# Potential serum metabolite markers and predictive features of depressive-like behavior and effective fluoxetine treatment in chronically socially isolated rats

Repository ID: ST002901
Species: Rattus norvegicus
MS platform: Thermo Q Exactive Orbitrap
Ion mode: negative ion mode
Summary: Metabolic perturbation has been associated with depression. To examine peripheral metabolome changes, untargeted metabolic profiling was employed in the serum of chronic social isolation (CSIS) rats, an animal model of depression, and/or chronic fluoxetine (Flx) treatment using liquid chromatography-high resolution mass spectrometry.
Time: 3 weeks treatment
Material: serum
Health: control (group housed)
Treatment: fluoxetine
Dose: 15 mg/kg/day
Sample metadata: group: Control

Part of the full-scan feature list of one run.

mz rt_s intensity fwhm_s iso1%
335.1571 1000 1.3e4 26 -
174.0027 1006 2.3e5 20 -
132.8690 1006 2.1e5 16 -
219.1354 1009 9.2e4 16 -
213.9111 1009 2.4e4 76 -
220.0079 1009 1.4e4 43 -
631.3048 1009 8.7e3 83 -
152.0364 1009 7.0e3 20 -
225.0998 1013 4.2e5 13 -
75.0090 1013 3.9e5 63 -
126.9372 1013 3.6e5 73 -
281.0730 1013 3.3e4 13 -
104.9550 1013 2.3e4 49 -
393.1292 1013 1.7e4 13 -
171.0672 1013 1.2e4 56 -
164.9483 1013 1.1e4 50 -
196.0548 1013 1.1e4 79 -
295.0237 1013 9.0e3 13 -
99.9266 1013 8.6e3 36 -
289.0490 1013 8.5e3 13 -
338.1976 1013 7.9e3 79 -
114.9353 1013 7.5e3 30 -
197.0439 1013 6.9e3 23 -
149.9955 1016 3.2e5 99 -
291.0284 1016 2.7e5 13 11
128.9343 1016 2.3e5 313 3
135.0311 1016 2.3e5 20 -
213.0862 1016 1.9e5 13 -
129.9769 1016 1.5e5 20 -
332.0316 1016 1.4e5 13 -
153.1135 1016 1.2e5 13 -
391.1286 1016 1.1e5 13 -
293.1758 1016 8.1e4 23 19
149.0465 1016 7.8e4 20 -
221.0126 1016 7.2e4 79 -
102.9579 1016 7.0e4 195 -
280.9995 1016 6.7e4 13 -
432.1317 1016 5.9e4 13 -
140.9873 1016 5.7e4 132 -
230.0759 1016 4.2e4 13 -
277.1402 1016 3.5e4 13 -
138.0208 1016 3.4e4 708 -
218.9637 1016 3.2e4 20 -
154.9485 1016 3.0e4 20 -
459.1163 1016 2.9e4 13 -
257.1119 1016 2.6e4 20 -
230.9972 1016 2.4e4 17 -
203.0575 1016 1.8e4 17 -
286.0260 1016 1.7e4 13 -
275.0558 1016 1.6e4 17 -
289.0331 1016 1.6e4 13 -
349.0603 1016 1.5e4 10 -
272.9679 1016 1.2e4 13 -
144.0313 1016 1.1e4 30 -
88.0412 1016 9.2e3 63 -
121.0056 1016 9.2e3 59 -
86.0253 1016 9.1e3 79 -
217.1196 1016 8.9e3 30 -
236.1057 1016 8.6e3 63 -
130.9587 1016 7.6e3 20 -
101.0254 1019 3.4e5 40 -
89.0475 1019 7.7e4 46 -
172.9586 1019 7.6e4 20 -
89.0019 1019 4.8e4 20 -
251.0773 1019 4.2e4 43 -
138.0320 1019 2.9e4 165 -
148.9921 1019 2.9e4 20 -
270.9706 1019 2.0e4 17 -
359.0155 1019 1.8e4 20 -
208.9352 1019 1.3e4 20 -
308.0188 1019 9.4e3 17 -
221.1550 1019 9.0e3 30 -
166.0518 1019 8.6e3 129 -
139.0048 1019 8.6e3 96 -
166.0447 1019 7.6e3 30 -
382.2234 1019 7.3e3 23 -
125.0369 1019 7.1e3 66 -
165.0314 1019 6.9e3 129 -
91.0293 1023 2.6e5 59 -
211.9140 1023 3.5e4 73 -
185.0130 1023 3.4e4 76 -
112.0417 1023 1.5e4 69 -
127.0413 1023 1.4e4 263 -
270.0911 1023 1.3e4 46 -
267.0721 1023 1.3e4 73 -
235.9539 1023 8.3e3 69 -
240.9469 1023 8.2e3 188 -
147.9431 1023 6.8e3 53 -
89.0159 1026 5.1e4 53 -
262.9895 1026 2.5e4 53 -
77.0156 1026 1.3e4 46 -
186.9237 1026 7.8e3 23 -
118.0173 1026 7.7e3 36 -
188.0462 1026 6.9e3 83 -
126.9064 1026 6.9e3 30 -
239.1152 1029 1.6e5 13 -
202.1205 1033 3.7e4 10 -
229.9526 1033 3.0e4 33 -
233.9304 1033 9.1e3 83 -
129.0570 1036 4.0e5 59 -
